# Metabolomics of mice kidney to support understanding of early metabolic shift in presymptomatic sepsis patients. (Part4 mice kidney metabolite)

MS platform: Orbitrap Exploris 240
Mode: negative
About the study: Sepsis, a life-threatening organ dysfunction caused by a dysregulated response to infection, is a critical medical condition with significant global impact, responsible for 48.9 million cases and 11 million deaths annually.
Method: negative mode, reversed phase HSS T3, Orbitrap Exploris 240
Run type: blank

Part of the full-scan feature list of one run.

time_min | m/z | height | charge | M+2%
7.68 | 101.934 | 4.5e5 | - | -
7.68 | 85.947 | 4.4e5 | - | -
7.68 | 215.129 | 1.7e5 | - | -
7.73 | 242.176 | 1.2e6 | 1 | -
7.73 | 387.099 | 2.2e5 | - | -
7.73 | 371.104 | 1.0e5 | - | -
7.74 | 413.975 | 1.6e6 | 1 | 12
7.74 | 403.946 | 7.4e5 | 1 | 46
7.74 | 297.047 | 3.6e5 | - | -
7.74 | 426.952 | 2.0e5 | 1 | -
7.75 | 68.996 | 1.4e6 | - | -
7.75 | 133.907 | 1.3e5 | - | -
7.79 | 459.980 | 2.6e5 | - | -
7.79 | 449.951 | 1.5e5 | - | -
7.81 | 316.948 | 1.5e5 | - | -
7.82 | 383.982 | 1.1e7 | 1 | 10
7.82 | 373.953 | 6.4e6 | 1 | 40
7.82 | 396.959 | 1.6e6 | 1 | 16
7.82 | 451.970 | 7.1e5 | 1 | -
7.82 | 381.987 | 6.4e5 | 1 | -
7.82 | 363.924 | 6.0e5 | 1 | 90
7.82 | 321.982 | 4.1e5 | - | -
7.82 | 371.958 | 4.1e5 | 1 | -
7.82 | 386.931 | 3.5e5 | - | -
7.82 | 355.029 | 2.8e5 | - | -
7.82 | 370.003 | 2.4e5 | - | -
7.82 | 427.989 | 2.2e5 | - | -
7.82 | 377.946 | 2.2e5 | - | -
7.82 | 400.972 | 2.2e5 | - | -
7.82 | 322.982 | 1.7e5 | - | -
7.82 | 239.060 | 1.6e5 | - | -
7.82 | 469.928 | 1.4e5 | - | -
7.82 | 417.960 | 1.3e5 | - | -
7.82 | 447.980 | 1.2e5 | - | -
7.82 | 338.984 | 1.2e5 | - | -
7.82 | 367.919 | 1.1e5 | - | -
7.82 | 328.956 | 1.1e5 | - | -
7.85 | 101.934 | 5.5e5 | - | -
7.86 | 394.889 | 3.1e5 | - | -
7.89 | 397.138 | 1.3e5 | - | -
7.90 | 326.903 | 2.9e5 | - | -
7.91 | 145.931 | 2.1e6 | - | -
7.91 | 135.902 | 1.8e6 | - | -
7.95 | 145.931 | 2.2e6 | - | -
7.97 | 293.176 | 5.2e5 | 1 | -
7.97 | 438.098 | 1.8e5 | - | -
7.97 | 428.069 | 1.6e5 | - | -
7.97 | 474.834 | 1.0e5 | - | -
7.98 | 115.921 | 3.2e5 | - | -
8.00 | 85.947 | 4.6e5 | - | -
8.01 | 207.139 | 7.4e5 | 1 | -
8.01 | 101.934 | 4.8e5 | - | -
8.02 | 239.129 | 2.3e5 | - | -
8.02 | 331.249 | 2.2e5 | - | -
8.03 | 473.996 | 1.9e5 | 1 | 21
8.03 | 463.967 | 1.1e5 | 1 | 47
8.04 | 429.988 | 3.5e5 | - | -
8.04 | 419.959 | 2.9e5 | - | -
8.04 | 421.956 | 1.3e5 | - | -
8.05 | 243.160 | 1.7e5 | - | -
8.10 | 601.323 | 1.2e5 | - | -
8.11 | 157.901 | 7.7e5 | - | -
8.11 | 101.934 | 6.8e5 | - | -
8.11 | 119.908 | 5.0e5 | - | -
8.11 | 183.856 | 2.7e5 | - | -
8.11 | 390.044 | 2.3e5 | - | -
8.11 | 380.015 | 1.8e5 | - | -
8.11 | 334.010 | 1.3e5 | - | -
8.11 | 199.851 | 1.2e5 | - | -
8.12 | 145.931 | 2.2e6 | - | -
8.12 | 336.025 | 1.8e5 | - | -
8.12 | 227.165 | 1.2e5 | - | -
8.13 | 411.305 | 2.0e5 | - | -
8.13 | 346.054 | 1.9e5 | - | -
8.14 | 457.311 | 1.1e5 | - | -
8.17 | 143.935 | 1.7e5 | - | -
8.18 | 307.856 | 1.8e5 | - | -
8.18 | 238.937 | 1.4e5 | - | -
8.21 | 150.877 | 1.3e5 | - | -
8.22 | 227.894 | 6.0e5 | - | -
8.22 | 184.856 | 1.1e5 | - | -
8.23 | 145.931 | 2.4e6 | - | -
8.23 | 194.082 | 3.0e5 | - | -
8.23 | 252.916 | 1.9e5 | - | -
8.24 | 472.834 | 2.8e5 | - | -
8.26 | 241.914 | 1.6e5 | - | -
8.26 | 176.875 | 1.3e5 | - | -
8.27 | 458.001 | 2.8e6 | 1 | 17
8.27 | 447.972 | 1.3e6 | 1 | 49
8.27 | 142.914 | 7.3e5 | - | -
8.27 | 101.941 | 4.3e5 | - | -
8.27 | 186.904 | 4.0e5 | - | -
8.27 | 115.921 | 3.7e5 | - | -
8.27 | 470.979 | 3.6e5 | 1 | -
8.27 | 163.897 | 2.5e5 | - | -
8.27 | 312.836 | 2.1e5 | 1 | -
8.27 | 525.988 | 1.8e5 | - | -
8.27 | 201.867 | 1.4e5 | - | -
8.27 | 439.940 | 1.3e5 | - | -
8.27 | 259.872 | 1.1e5 | - | -
8.27 | 225.799 | 1.1e5 | - | -
8.28 | 456.005 | 2.0e5 | - | -
8.32 | 214.867 | 1.9e5 | - | -
8.32 | 159.897 | 1.3e5 | - | -
8.34 | 253.919 | 1.4e5 | - | -
8.35 | 225.897 | 1.8e6 | - | -
8.35 | 114.918 | 1.1e5 | - | -
8.35 | 237.873 | 1.1e5 | - | -
8.36 | 211.918 | 1.2e6 | - | -
8.36 | 129.976 | 1.0e5 | - | -
8.37 | 234.924 | 4.0e5 | - | -
8.37 | 201.889 | 3.6e5 | - | -
8.37 | 91.912 | 1.3e5 | - | -
8.38 | 213.915 | 3.6e5 | - | -
8.38 | 203.886 | 2.4e5 | - | -
8.40 | 238.875 | 2.8e5 | - | -
8.40 | 343.260 | 2.8e5 | - | -
8.43 | 328.213 | 1.7e5 | - | -
8.43 | 286.051 | 1.7e5 | - | -
8.45 | 242.944 | 2.2e5 | - | -
8.45 | 133.907 | 1.4e5 | - | -
8.45 | 203.906 | 1.3e5 | - | -
8.45 | 371.901 | 1.1e5 | - | -
8.48 | 239.067 | 4.1e5 | - | -
8.49 | 265.148 | 3.2e6 | 1 | 4
8.49 | 333.135 | 2.1e5 | - | -
8.49 | 350.125 | 1.1e5 | - | -
8.50 | 216.864 | 1.3e5 | - | -
8.54 | 230.843 | 1.7e5 | - | -
8.55 | 297.153 | 2.2e6 | 1 | 4
8.55 | 365.140 | 1.6e5 | 1 | -
8.56 | 137.899 | 6.8e5 | - | -
8.56 | 248.904 | 2.6e5 | - | -
8.56 | 169.925 | 2.2e5 | - | -
8.57 | 135.902 | 2.1e6 | - | -
8.57 | 310.931 | 1.1e5 | - | -
8.60 | 200.859 | 4.5e5 | - | -
8.60 | 212.911 | 3.4e5 | - | -
8.60 | 121.905 | 1.7e5 | - | -
8.60 | 201.859 | 1.1e5 | - | -
8.60 | 174.951 | 1.0e5 | - | -
8.61 | 289.934 | 2.4e5 | - | -
8.62 | 145.931 | 2.6e6 | - | -
8.62 | 221.947 | 1.7e6 | - | -
8.62 | 177.957 | 8.5e5 | - | -
8.62 | 167.928 | 6.4e5 | - | -
8.62 | 303.913 | 1.7e5 | - | -
8.66 | 235.926 | 2.4e6 | - | -
8.66 | 148.879 | 3.9e5 | - | -
8.66 | 279.905 | 2.1e5 | - | -
8.66 | 123.902 | 1.8e5 | - | -
8.66 | 158.908 | 1.8e5 | - | -
8.67 | 420.841 | 1.6e5 | - | -
8.68 | 122.894 | 1.1e5 | - | -
8.69 | 313.239 | 2.4e5 | - | -
8.69 | 240.872 | 1.2e5 | - | -
8.69 | 618.763 | 1.0e5 | - | -
8.70 | 224.896 | 4.6e5 | - | -
8.70 | 258.916 | 2.5e5 | - | -
8.70 | 236.929 | 1.3e5 | - | -
8.70 | 456.861 | 1.1e5 | - | -
8.70 | 388.874 | 1.0e5 | - | -
8.71 | 378.918 | 1.5e5 | - | -
8.72 | 192.993 | 2.6e5 | - | -
8.72 | 226.892 | 1.6e5 | - | -
8.72 | 207.919 | 1.1e5 | - | -
8.72 | 443.831 | 1.0e5 | - | -
8.78 | 100.934 | 6.8e6 | - | -
8.78 | 101.934 | 7.4e5 | - | -
8.78 | 255.929 | 1.7e5 | - | -
8.79 | 68.996 | 2.5e6 | - | -
8.79 | 556.228 | 2.2e6 | - | -
8.79 | 299.919 | 7.2e5 | - | -
8.79 | 624.215 | 2.3e5 | - | -
8.79 | 559.176 | 2.3e5 | - | -
8.80 | 118.993 | 2.6e5 | - | -
8.80 | 403.953 | 1.9e5 | 1 | -
8.80 | 265.148 | 1.7e5 | - | -
8.80 | 715.200 | 1.2e5 | 1 | -
8.81 | 411.305 | 5.1e7 | 1 | 4
8.81 | 457.311 | 4.2e7 | 1 | 5
8.81 | 823.618 | 1.3e7 | 1 | 15
8.81 | 845.600 | 4.0e6 | 1 | 11
8.81 | 525.299 | 3.6e6 | 1 | 5
8.81 | 447.282 | 3.1e6 | 1 | 32
8.81 | 479.293 | 3.0e6 | 1 | 6
8.81 | 474.301 | 2.8e6 | 1 | -
8.81 | 202.079 | 2.1e6 | 1 | -
8.81 | 130.944 | 1.6e6 | - | -
8.81 | 511.230 | 1.6e6 | 1 | 10
8.81 | 876.529 | 1.3e6 | 1 | 20
8.81 | 540.234 | 1.3e6 | 1 | 8
8.81 | 543.257 | 1.1e6 | 1 | 11
8.81 | 536.171 | 7.3e5 | 1 | 66
8.81 | 912.506 | 7.2e5 | 1 | 66
8.81 | 470.288 | 7.0e5 | 1 | -
8.81 | 552.234 | 6.5e5 | 1 | 25
8.81 | 859.595 | 5.6e5 | 1 | 33
8.81 | 923.543 | 5.4e5 | 1 | 31
8.81 | 410.299 | 4.8e5 | - | -
8.81 | 541.263 | 4.5e5 | 1 | -
8.81 | 494.228 | 4.1e5 | 1 | -
8.81 | 530.204 | 3.9e5 | 1 | 29
8.81 | 553.211 | 3.7e5 | 1 | -
8.81 | 913.586 | 3.6e5 | 1 | -
8.81 | 456.304 | 3.6e5 | - | -
8.81 | 657.161 | 3.5e5 | 1 | 33
8.81 | 579.218 | 3.1e5 | 1 | -
8.81 | 565.239 | 3.1e5 | 1 | -
8.81 | 421.226 | 2.9e5 | - | -
8.81 | 822.611 | 2.8e5 | - | -
8.81 | 496.284 | 2.6e5 | - | -
8.81 | 132.868 | 2.6e5 | - | -
8.81 | 134.865 | 2.2e5 | - | -
8.81 | 609.251 | 2.2e5 | 1 | -
8.81 | 906.540 | 2.1e5 | - | -
8.81 | 523.289 | 2.0e5 | - | -
8.81 | 527.275 | 2.0e5 | - | -
8.81 | 203.087 | 2.0e5 | - | -
8.81 | 561.232 | 1.9e5 | - | -
8.81 | 737.496 | 1.8e5 | 1 | -
8.81 | 110.976 | 1.6e5 | - | -
8.81 | 113.989 | 1.6e5 | - | -
8.81 | 709.466 | 1.6e5 | - | -
8.81 | 598.239 | 1.5e5 | - | -
8.81 | 131.944 | 1.5e5 | - | -
8.81 | 881.578 | 1.5e5 | - | -
8.81 | 376.891 | 1.3e5 | - | -
8.81 | 703.165 | 1.3e5 | - | -
8.81 | 93.957 | 1.3e5 | - | -
8.81 | 555.239 | 1.2e5 | - | -
8.81 | 229.937 | 1.1e5 | - | -
8.81 | 935.512 | 1.1e5 | - | -
8.81 | 390.906 | 1.1e5 | - | -
8.81 | 874.534 | 1.1e5 | - | -
8.81 | 944.517 | 1.1e5 | - | -
8.81 | 203.074 | 1.0e5 | - | -
8.82 | 721.487 | 1.6e6 | 1 | 84
8.82 | 557.233 | 1.2e6 | 1 | 41
8.82 | 547.280 | 8.3e5 | 1 | -
8.82 | 625.223 | 5.1e5 | 1 | 37
8.82 | 469.264 | 2.4e5 | - | -
8.82 | 455.187 | 2.3e5 | - | -
8.82 | 188.942 | 1.6e5 | - | -
8.82 | 574.144 | 1.6e5 | - | -
8.82 | 725.148 | 1.5e5 | 3 | -
8.82 | 157.931 | 1.3e5 | - | -
8.82 | 501.201 | 1.3e5 | - | -
8.82 | 620.222 | 1.3e5 | 1 | -
8.82 | 572.147 | 1.1e5 | - | -
8.82 | 560.181 | 1.1e5 | - | -
8.83 | 309.174 | 7.2e6 | 1 | 30
8.83 | 615.268 | 2.6e5 | - | -
8.83 | 693.210 | 2.5e5 | 1 | 30
8.83 | 394.152 | 1.8e5 | - | -
8.83 | 445.149 | 1.4e5 | - | -
8.83 | 647.205 | 1.3e5 | - | -
8.83 | 439.300 | 1.1e5 | - | -
8.84 | 546.199 | 8.2e5 | 1 | 33
8.84 | 569.206 | 1.8e5 | - | -
8.86 | 436.132 | 1.4e5 | - | -
8.86 | 446.162 | 1.2e5 | - | -
8.91 | 223.901 | 1.1e5 | - | -
8.93 | 311.169 | 3.9e6 | 1 | 4
8.93 | 532.020 | 1.9e6 | 1 | 23
8.93 | 513.960 | 1.1e5 | - | -
8.94 | 521.991 | 9.4e5 | 1 | 48
8.94 | 119.908 | 5.2e5 | - | -
8.94 | 379.156 | 3.0e5 | 1 | -
8.94 | 544.997 | 2.3e5 | 1 | -
8.94 | 447.144 | 1.4e5 | - | -
8.94 | 511.963 | 1.2e5 | - | -
8.94 | 600.008 | 1.1e5 | - | -
8.94 | 530.025 | 1.1e5 | - | -
8.99 | 219.951 | 1.0e5 | - | -
9.04 | 353.200 | 1.5e6 | 1 | 4
9.05 | 408.101 | 1.8e5 | - | -
9.05 | 418.130 | 1.2e5 | - | -
9.06 | 398.072 | 1.1e5 | - | -
9.08 | 446.161 | 6.3e5 | 1 | -
9.08 | 436.132 | 6.2e5 | 1 | 36
9.08 | 393.249 | 4.0e5 | 1 | -
9.08 | 472.109 | 3.9e5 | 1 | 72
9.08 | 495.115 | 1.8e5 | 1 | 43
9.08 | 459.138 | 1.4e5 | - | -
9.08 | 514.148 | 1.3e5 | - | -
9.11 | 144.923 | 1.9e6 | - | -
9.11 | 116.929 | 3.4e5 | - | -
9.14 | 443.332 | 3.3e5 | 1 | -
9.14 | 542.249 | 1.8e5 | - | -
9.14 | 532.220 | 1.6e5 | 1 | 32
9.15 | 421.227 | 2.9e6 | 1 | 4
9.15 | 489.214 | 1.7e5 | - | -
9.16 | 219.951 | 1.1e5 | - | -
9.17 | 397.227 | 8.7e5 | 1 | -
9.17 | 133.907 | 1.4e5 | - | -
9.21 | 123.902 | 1.9e5 | - | -
9.26 | 441.253 | 6.3e5 | 1 | -
9.26 | 421.078 | 2.1e5 | - | -
9.27 | 398.072 | 6.3e5 | 1 | 64
9.27 | 408.101 | 3.5e5 | 1 | 40
9.27 | 418.130 | 1.1e5 | - | -
9.27 | 709.990 | 1.0e5 | - | -
9.34 | 485.279 | 4.1e5 | 1 | -
9.39 | 293.179 | 1.1e6 | 1 | -
9.40 | 529.305 | 2.5e5 | 1 | -
9.41 | 325.184 | 4.3e6 | 1 | 4
9.41 | 393.172 | 3.3e5 | 1 | -
9.41 | 461.159 | 1.4e5 | - | -
9.45 | 133.907 | 1.5e5 | - | -
9.47 | 573.332 | 1.7e5 | 1 | -
9.52 | 617.358 | 1.0e5 | - | -
9.57 | 68.996 | 1.3e6 | - | -
9.60 | 123.902 | 1.9e5 | - | -
9.61 | 144.923 | 1.9e6 | - | -
9.61 | 119.908 | 5.3e5 | - | -
9.61 | 223.901 | 1.1e5 | - | -
9.63 | 145.931 | 2.7e6 | - | -
9.77 | 101.934 | 6.3e5 | - | -
9.80 | 135.902 | 2.2e6 | - | -
9.92 | 337.205 | 3.8e5 | 1 | -
9.94 | 115.921 | 4.5e5 | - | -
9.98 | 596.010 | 2.6e5 | 1 | 52
10.00 | 339.200 | 1.7e6 | 1 | 4
10.00 | 606.039 | 3.5e5 | 1 | 35
10.00 | 407.187 | 1.4e5 | - | -
10.05 | 328.098 | 7.4e5 | 1 | -
10.05 | 341.076 | 3.8e5 | 1 | -
10.05 | 299.096 | 1.4e5 | - | -
10.05 | 318.070 | 1.4e5 | - | -
10.07 | 68.996 | 1.3e6 | - | -
10.13 | 125.873 | 1.3e6 | - | -
10.23 | 381.231 | 2.5e5 | 1 | -
10.42 | 425.258 | 1.4e5 | 1 | -
10.45 | 101.934 | 6.4e5 | - | -
10.49 | 125.873 | 1.3e6 | - | -
10.56 | 223.902 | 1.1e5 | - | -
10.74 | 223.901 | 1.1e5 | - | -
10.94 | 101.934 | 6.2e5 | - | -
11.05 | 145.931 | 2.9e6 | - | -
11.12 | 223.901 | 1.1e5 | - | -
11.24 | 223.901 | 1.1e5 | - | -
11.27 | 144.923 | 2.0e6 | - | -
11.27 | 101.934 | 6.9e5 | - | -
11.27 | 85.947 | 6.8e5 | - | -
11.43 | 101.934 | 7.1e5 | - | -
11.61 | 144.923 | 2.2e6 | - | -
11.61 | 129.936 | 2.0e6 | - | -
11.61 | 101.934 | 7.8e5 | - | -
11.61 | 115.921 | 4.4e5 | - | -
11.62 | 145.931 | 3.0e6 | - | -
11.63 | 176.909 | 1.0e5 | - | -
11.64 | 223.902 | 1.1e5 | - | -
11.68 | 68.996 | 1.3e6 | - | -
11.69 | 133.907 | 1.6e5 | - | -
11.77 | 100.934 | 6.5e6 | - | -
11.77 | 115.921 | 4.3e5 | - | -
11.88 | 133.907 | 1.5e5 | - | -
11.93 | 101.934 | 5.8e5 | - | -
12.07 | 133.907 | 1.5e5 | - | -
12.09 | 101.934 | 5.9e5 | - | -
12.09 | 115.921 | 3.5e5 | - | -
12.15 | 101.934 | 5.0e5 | - | -
12.18 | 68.996 | 1.2e6 | - | -
12.27 | 101.934 | 5.5e5 | - | -
12.31 | 223.902 | 1.1e5 | - | -
12.37 | 145.931 | 2.8e6 | - | -
12.45 | 145.931 | 2.8e6 | - | -
12.46 | 100.934 | 4.3e6 | - | -
12.54 | 145.931 | 2.9e6 | - | -
12.56 | 223.901 | 1.0e5 | - | -
12.61 | 115.921 | 4.5e5 | - | -
12.71 | 145.931 | 3.0e6 | - | -
12.77 | 100.934 | 6.2e6 | - | -
12.77 | 129.936 | 1.8e6 | - | -
12.77 | 101.934 | 7.0e5 | - | -
12.77 | 85.947 | 5.9e5 | - | -
12.77 | 115.921 | 4.1e5 | - | -
12.93 | 223.902 | 1.2e5 | - | -
12.94 | 145.931 | 2.9e6 | - | -
13.01 | 145.931 | 2.9e6 | - | -
13.08 | 145.931 | 2.8e6 | - | -
13.34 | 145.931 | 3.0e6 | - | -
13.37 | 223.901 | 1.0e5 | - | -
13.46 | 145.931 | 2.7e6 | - | -
13.56 | 145.931 | 3.0e6 | - | -
13.58 | 223.902 | 1.3e5 | - | -
13.61 | 100.934 | 6.2e6 | - | -
13.61 | 144.923 | 2.1e6 | - | -
13.61 | 101.934 | 7.2e5 | - | -
13.61 | 115.921 | 4.8e5 | - | -
13.76 | 101.934 | 5.5e5 | - | -
13.81 | 100.934 | 4.3e6 | - | -
13.82 | 145.931 | 2.9e6 | - | -
13.92 | 145.931 | 3.0e6 | - | -
13.95 | 100.934 | 6.8e6 | - | -
13.95 | 101.934 | 6.7e5 | - | -
13.95 | 101.941 | 5.4e5 | - | -
14.04 | 223.902 | 1.2e5 | - | -
14.05 | 135.902 | 2.3e6 | - | -
14.10 | 101.934 | 6.9e5 | - | -
14.36 | 101.934 | 6.6e5 | - | -
14.37 | 145.931 | 2.9e6 | - | -
14.42 | 450.184 | 1.2e5 | - | -
14.43 | 425.170 | 7.2e5 | 1 | -
14.44 | 412.192 | 1.6e6 | 1 | 6
14.44 | 383.190 | 4.7e5 | 1 | -
14.44 | 402.163 | 2.9e5 | 1 | 32
14.44 | 428.187 | 1.1e5 | - | -
14.46 | 474.192 | 3.1e5 | 1 | -
14.46 | 464.164 | 1.9e5 | - | -
14.46 | 460.213 | 1.7e5 | - | -
14.46 | 454.135 | 1.2e5 | - | -
14.48 | 145.931 | 3.1e6 | - | -
